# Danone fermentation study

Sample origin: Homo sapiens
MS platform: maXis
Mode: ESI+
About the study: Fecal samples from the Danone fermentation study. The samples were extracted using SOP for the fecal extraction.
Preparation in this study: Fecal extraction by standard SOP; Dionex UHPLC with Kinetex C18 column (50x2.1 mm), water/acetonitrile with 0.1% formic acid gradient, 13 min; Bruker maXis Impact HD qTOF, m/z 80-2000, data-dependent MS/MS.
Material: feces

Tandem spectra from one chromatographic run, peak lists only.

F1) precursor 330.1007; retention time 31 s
223.043 100
149.060 94
312.090 14
224.045 12
179.016 10
330.103 9
162.016 8
167.070 7
208.021 6
310.128 6

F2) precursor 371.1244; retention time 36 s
223.040 100
371.126 75
167.070 46
312.092 33
313.096 29
300.088 24
211.038 21
224.045 20
208.017 19
213.062 19

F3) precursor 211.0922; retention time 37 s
149.058 100
105.033 34
195.121 16
150.054 14
193.134 13
106.031 12
91.060 11
185.031 10
137.009 9
122.101 9

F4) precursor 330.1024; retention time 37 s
223.041 100
149.060 85
312.083 11
224.046 11
162.014 10
179.014 10
208.018 9
300.090 7
211.043 6
190.009 5

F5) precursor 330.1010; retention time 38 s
223.041 100
149.060 68
312.091 18
330.100 10
224.045 9
300.092 7
191.069 7
208.018 7
179.013 6
313.092 5

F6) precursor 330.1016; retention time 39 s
223.042 100
149.059 63
312.092 15
330.104 11
179.015 11
224.045 10
208.016 7
211.044 6
225.038 6
300.088 6

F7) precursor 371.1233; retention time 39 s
167.069 100
371.127 89
223.044 57
312.086 46
192.071 26
369.164 18
300.090 17
228.093 14
168.074 13
211.046 13

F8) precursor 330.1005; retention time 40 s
223.042 100
149.059 47
312.090 15
330.100 8
224.044 8
300.090 7
179.016 7
208.021 7
167.070 6
191.071 5

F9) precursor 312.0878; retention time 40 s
149.061 100
223.042 21
105.034 17
157.080 10
207.049 7
310.097 7
200.114 6
184.989 6
208.021 5
127.077 5

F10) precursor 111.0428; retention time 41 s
111.044 100
96.007 9
87.002 6
108.021 5
97.006 4
99.015 4
83.045 3

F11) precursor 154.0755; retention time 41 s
154.075 100
114.043 67
111.048 25
131.973 14
115.047 13
134.061 12
116.976 11
122.086 11
136.107 10
131.036 10

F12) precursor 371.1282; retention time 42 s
371.131 100
223.040 76
167.070 49
312.091 44
300.090 41
181.088 27
211.041 20
208.099 14
224.045 12
369.192 12
